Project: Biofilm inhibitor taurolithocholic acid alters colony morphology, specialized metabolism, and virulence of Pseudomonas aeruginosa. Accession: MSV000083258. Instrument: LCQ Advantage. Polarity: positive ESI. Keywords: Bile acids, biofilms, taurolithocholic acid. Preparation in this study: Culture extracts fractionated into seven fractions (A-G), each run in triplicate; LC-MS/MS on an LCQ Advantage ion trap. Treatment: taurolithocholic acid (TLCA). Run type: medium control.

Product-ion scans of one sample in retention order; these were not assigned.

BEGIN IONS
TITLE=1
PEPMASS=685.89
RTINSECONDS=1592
428.79 100
429.79 89
430.75 71
358.53 23
360.46 18
359.60 14
354.81 12
461.32 12
355.84 11
356.91 10
386.16 8
685.80 8
372.82 7
460.24 6
374.67 6
387.22 5
445.70 5
667.65 5
END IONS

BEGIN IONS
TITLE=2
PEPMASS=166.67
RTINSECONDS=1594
166.86 100
119.84 91
148.68 36
120.75 31
149.58 12
164.87 8
END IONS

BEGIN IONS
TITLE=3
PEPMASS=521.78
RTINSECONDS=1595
503.94 100
409.74 92
395.43 60
522.09 54
409.11 36
390.73 35
365.51 32
299.99 19
347.82 13
504.99 11
192.88 10
297.53 9
271.20 9
301.75 8
250.67 7
274.58 6
333.71 6
END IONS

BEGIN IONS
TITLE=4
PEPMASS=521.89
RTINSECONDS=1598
409.50 100
390.58 92
521.78 29
504.02 26
505.44 25
297.96 20
395.77 16
360.76 11
519.59 10
351.08 7
281.79 7
300.30 7
299.67 5
301.43 5
END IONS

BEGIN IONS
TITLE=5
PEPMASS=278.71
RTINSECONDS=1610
204.60 100
148.78 72
166.60 72
278.91 59
260.44 16
203.96 11
147.75 9
180.73 8
201.65 6
261.84 6
232.73 6
245.93 6
222.69 6
233.89 5
261.08 5
242.26 4
END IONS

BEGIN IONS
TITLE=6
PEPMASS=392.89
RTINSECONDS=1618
279.69 100
148.85 77
261.31 61
278.63 58
149.86 47
260.17 40
166.60 38
167.63 22
162.87 10
112.53 5
180.54 5
150.62 5
168.73 5
262.39 4
END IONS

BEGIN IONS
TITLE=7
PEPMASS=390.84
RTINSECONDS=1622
148.89 100
278.65 84
166.63 52
260.34 26
162.86 6
259.48 5
277.92 4
END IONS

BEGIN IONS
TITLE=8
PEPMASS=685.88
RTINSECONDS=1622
429.79 100
428.75 82
430.80 76
360.58 14
460.35 14
358.37 13
355.79 11
374.61 11
461.42 10
685.77 9
386.62 8
359.11 7
354.84 7
298.53 6
373.65 5
372.48 5
359.80 5
238.38 5
END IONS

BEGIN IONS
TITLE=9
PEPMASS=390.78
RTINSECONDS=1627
148.86 100
278.66 84
166.64 56
260.40 21
180.66 5
162.82 4
END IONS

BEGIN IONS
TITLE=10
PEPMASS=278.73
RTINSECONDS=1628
166.65 100
204.56 77
278.91 34
260.68 23
148.84 20
249.72 15
242.32 13
203.73 9
181.08 9
259.65 9
202.96 8
233.95 8
222.61 8
219.71 7
162.79 7
140.80 7
242.96 6
154.61 5
END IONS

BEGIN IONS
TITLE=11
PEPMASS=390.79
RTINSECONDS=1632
148.89 100
278.65 73
166.59 50
260.48 20
162.88 7
180.55 6
259.56 6
112.51 5
END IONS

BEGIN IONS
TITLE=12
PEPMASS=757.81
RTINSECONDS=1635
298.40 100
502.71 48
428.76 47
357.97 16
312.47 15
266.64 8
280.86 8
386.20 8
358.64 6
414.90 5
296.85 5
354.89 5
284.80 5
534.16 4
END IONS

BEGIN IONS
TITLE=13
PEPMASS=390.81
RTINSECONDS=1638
148.85 100
278.64 83
166.64 47
260.45 18
180.72 6
259.48 6
112.42 5
END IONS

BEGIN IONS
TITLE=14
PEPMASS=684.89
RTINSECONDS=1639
428.76 100
429.78 43
358.36 17
359.50 13
354.69 12
460.49 11
298.73 5
355.72 5
445.63 4
END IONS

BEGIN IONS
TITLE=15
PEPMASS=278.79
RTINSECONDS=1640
204.52 100
166.53 35
148.83 24
260.84 15
200.95 10
203.37 8
165.48 8
278.80 5
174.88 5
151.42 5
205.55 4
END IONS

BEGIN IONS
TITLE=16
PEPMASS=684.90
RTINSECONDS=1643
428.74 100
429.75 40
354.83 13
358.36 12
386.23 7
359.36 6
355.75 6
460.48 5
298.68 4
END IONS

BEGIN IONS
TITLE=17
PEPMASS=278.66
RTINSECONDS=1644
204.54 100
166.62 53
278.83 49
260.57 35
148.82 31
149.67 11
165.95 10
242.89 9
138.71 7
202.78 7
218.85 7
151.72 7
235.12 5
162.84 5
180.34 4
END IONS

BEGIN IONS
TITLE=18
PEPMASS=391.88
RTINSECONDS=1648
278.63 100
148.85 67
260.42 44
166.63 33
259.54 9
162.98 6
END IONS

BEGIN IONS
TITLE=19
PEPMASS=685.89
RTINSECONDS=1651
429.79 100
428.81 82
430.75 65
358.42 17
360.44 16
359.48 13
460.44 10
355.78 8
684.04 8
667.64 8
447.17 8
354.76 7
461.26 7
373.33 6
462.46 6
285.66 5
298.68 5
372.53 5
END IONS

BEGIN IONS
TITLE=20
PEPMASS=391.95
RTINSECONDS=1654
278.66 100
148.86 70
260.36 59
166.70 31
259.34 7
112.49 4
277.69 4
180.63 4
END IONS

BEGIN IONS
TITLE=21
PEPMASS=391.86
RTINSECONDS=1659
278.66 100
148.83 80
260.46 59
166.66 34
259.72 14
112.56 8
162.88 4
END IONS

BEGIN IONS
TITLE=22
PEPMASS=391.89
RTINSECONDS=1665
278.64 100
148.89 59
260.34 47
166.66 29
180.58 7
112.54 5
259.28 5
END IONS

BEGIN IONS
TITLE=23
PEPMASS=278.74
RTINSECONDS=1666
204.52 100
166.59 62
278.73 29
148.77 26
260.74 8
200.06 5
165.72 5
228.65 5
203.89 4
264.28 4
END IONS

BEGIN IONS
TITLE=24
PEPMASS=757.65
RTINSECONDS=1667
298.50 100
502.68 56
428.74 38
312.44 19
372.55 18
358.52 14
296.88 11
357.41 10
757.50 9
414.75 7
282.77 7
356.53 7
266.69 5
344.55 4
END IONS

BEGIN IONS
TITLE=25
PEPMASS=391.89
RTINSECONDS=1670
278.63 100
148.87 62
260.49 42
166.63 33
259.75 14
112.40 5
END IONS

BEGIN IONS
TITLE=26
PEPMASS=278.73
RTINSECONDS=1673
204.51 100
148.79 52
166.66 33
279.07 22
260.51 13
162.77 9
203.74 6
95.42 5
153.75 5
END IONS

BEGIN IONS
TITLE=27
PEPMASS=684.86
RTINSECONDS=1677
428.78 100
429.79 31
358.37 21
359.40 11
354.84 10
461.35 7
460.16 7
428.09 6
386.58 4
END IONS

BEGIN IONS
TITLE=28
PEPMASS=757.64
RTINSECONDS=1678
298.32 100
502.63 44
428.72 31
312.56 16
444.12 14
280.83 12
296.63 12
354.89 8
358.30 8
414.70 7
310.87 6
266.77 5
446.35 4
END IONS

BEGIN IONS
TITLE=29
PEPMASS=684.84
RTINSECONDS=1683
428.78 100
429.74 35
358.61 12
354.84 9
460.15 9
359.52 7
444.72 5
END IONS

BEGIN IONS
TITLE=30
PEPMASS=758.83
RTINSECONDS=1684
502.66 100
298.54 71
428.80 46
312.50 23
503.69 22
358.35 18
280.73 14
429.74 14
299.66 11
297.85 10
740.53 10
354.65 10
296.79 9
414.75 7
266.70 6
757.02 4
282.52 4
END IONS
